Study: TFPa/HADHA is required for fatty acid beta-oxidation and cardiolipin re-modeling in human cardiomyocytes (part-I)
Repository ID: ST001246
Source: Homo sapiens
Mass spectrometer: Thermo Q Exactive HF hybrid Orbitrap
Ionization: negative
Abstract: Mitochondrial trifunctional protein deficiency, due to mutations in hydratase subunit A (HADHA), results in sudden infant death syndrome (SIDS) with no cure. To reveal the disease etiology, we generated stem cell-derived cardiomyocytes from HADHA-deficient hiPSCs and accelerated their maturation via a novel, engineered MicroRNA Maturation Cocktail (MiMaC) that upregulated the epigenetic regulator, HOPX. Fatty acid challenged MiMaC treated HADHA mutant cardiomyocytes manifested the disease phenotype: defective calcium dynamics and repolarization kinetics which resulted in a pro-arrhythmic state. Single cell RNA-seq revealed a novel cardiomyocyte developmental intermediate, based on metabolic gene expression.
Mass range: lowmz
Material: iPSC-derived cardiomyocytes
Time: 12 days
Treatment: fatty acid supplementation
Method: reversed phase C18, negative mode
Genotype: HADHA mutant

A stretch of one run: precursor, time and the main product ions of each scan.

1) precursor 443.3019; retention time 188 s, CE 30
213.880 86
213.905 100
217.923 22
304.256 23
363.060 23
416.081 25

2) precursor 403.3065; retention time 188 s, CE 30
121.989 8
137.925 8
183.139 12
213.972 71
283.264 21
284.266 68
331.267 13
403.310 100

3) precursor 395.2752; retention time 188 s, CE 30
97.200 75
105.502 74
220.695 100
221.301 72

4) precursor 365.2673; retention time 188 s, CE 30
283.264 100
365.267 27

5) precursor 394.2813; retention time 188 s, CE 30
73.956 28
90.872 24
213.964 26
214.799 100
214.823 95
304.240 29

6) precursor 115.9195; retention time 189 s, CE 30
89.013 27
99.924 23
115.920 100

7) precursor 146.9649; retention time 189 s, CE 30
115.654 90
117.915 100
132.285 95

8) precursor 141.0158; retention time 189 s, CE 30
86.866 45
121.940 49
141.019 100

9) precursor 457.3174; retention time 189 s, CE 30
99.924 22
100.932 42
115.919 93
116.927 100
150.017 18
154.944 21
172.954 80
283.262 21

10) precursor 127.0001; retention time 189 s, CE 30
70.523 91
79.667 100

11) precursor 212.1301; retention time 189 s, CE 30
92.049 29
134.027 6
136.043 21
141.000 29
146.096 48
148.112 100
156.012 19

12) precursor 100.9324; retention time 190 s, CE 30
99.925 61
100.932 100

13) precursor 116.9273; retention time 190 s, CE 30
99.925 25
116.927 100

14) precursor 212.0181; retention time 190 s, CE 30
92.049 30
136.043 24
141.000 31
146.096 45
148.112 100
156.011 21
212.014 6

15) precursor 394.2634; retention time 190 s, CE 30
98.137 97
101.928 98
387.677 100

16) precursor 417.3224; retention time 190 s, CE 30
95.667 15
149.934 18
215.664 100
244.398 16
410.302 18

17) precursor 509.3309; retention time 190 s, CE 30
79.956 38
80.964 3
163.076 5
243.033 7
477.159 2
509.331 100

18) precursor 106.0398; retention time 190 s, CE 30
89.702 3
106.040 100

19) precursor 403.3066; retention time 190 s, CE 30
87.554 31
105.760 28
114.038 29
220.151 41
403.309 100

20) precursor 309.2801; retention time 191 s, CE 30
309.195 1
309.280 100

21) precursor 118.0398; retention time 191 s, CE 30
73.932 8
91.029 54
100.925 50
118.040 100

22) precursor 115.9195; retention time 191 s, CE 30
89.013 52
99.925 15
111.895 7
115.920 100

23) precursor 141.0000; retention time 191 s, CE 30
89.917 84
114.009 100

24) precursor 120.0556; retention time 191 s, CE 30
74.979 4
79.029 6
120.055 100

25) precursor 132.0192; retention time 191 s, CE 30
74.003 16
77.013 100
91.029 73

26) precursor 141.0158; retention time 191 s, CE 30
88.124 45
98.874 36
110.853 44
141.019 100

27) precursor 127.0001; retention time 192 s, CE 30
90.455 100
100.118 92
100.826 95

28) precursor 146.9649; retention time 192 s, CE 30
99.373 100

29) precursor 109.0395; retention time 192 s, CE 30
82.029 30
109.039 100

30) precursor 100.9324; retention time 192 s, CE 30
99.925 70
100.932 100

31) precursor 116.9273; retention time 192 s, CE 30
99.925 23
116.927 100

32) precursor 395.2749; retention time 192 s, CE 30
105.853 16
150.823 12
213.986 100
393.135 14

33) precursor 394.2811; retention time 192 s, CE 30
94.419 55
101.663 59
160.377 54
178.359 61
197.519 54
220.686 100
318.446 61

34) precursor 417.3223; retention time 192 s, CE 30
70.050 15
74.584 17
106.439 17
120.560 17
176.343 18
205.202 16
213.973 100

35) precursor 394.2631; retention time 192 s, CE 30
75.559 11
84.801 11
99.186 14
120.345 12
213.993 100

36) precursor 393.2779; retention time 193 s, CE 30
79.010 88
185.021 84
304.237 100
383.228 93

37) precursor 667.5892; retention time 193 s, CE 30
309.280 100

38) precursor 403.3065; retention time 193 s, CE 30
215.134 100
277.992 15
379.450 16
394.100 15

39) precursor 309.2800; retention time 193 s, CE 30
77.318 1
309.280 100

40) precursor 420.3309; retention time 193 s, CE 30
70.944 68
151.076 100
175.229 67

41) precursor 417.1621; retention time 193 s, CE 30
85.068 88
112.112 100
112.120 90
148.100 94
279.750 85

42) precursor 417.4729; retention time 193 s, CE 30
83.931 20
94.122 17
160.958 17
214.881 100

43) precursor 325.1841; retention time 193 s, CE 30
161.010 4
183.011 4
325.185 100

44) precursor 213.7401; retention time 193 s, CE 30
92.049 30
136.023 5
138.039 19
142.996 25
146.097 48
148.112 100
150.118 11
158.007 20

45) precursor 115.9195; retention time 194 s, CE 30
89.013 31
99.924 23
115.920 100

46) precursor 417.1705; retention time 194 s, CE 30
75.374 10
83.842 11
84.788 11
101.215 12
168.498 9
194.401 13
213.743 100
257.721 11
260.711 10
400.185 10

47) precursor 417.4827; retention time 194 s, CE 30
82.433 40
110.951 42
220.684 100
228.395 46
315.832 44

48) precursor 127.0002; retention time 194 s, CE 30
74.870 83
83.112 91
88.362 88
99.911 95
116.544 100

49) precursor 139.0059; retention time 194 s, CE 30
96.959 100
139.006 40

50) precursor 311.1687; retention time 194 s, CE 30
108.017 1
146.994 1
161.010 1
183.012 4
186.226 1
188.938 1
224.856 1
311.169 100

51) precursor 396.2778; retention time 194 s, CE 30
82.587 63
161.550 80
187.623 76
191.004 72
220.231 68
220.634 100
351.488 83
352.914 94
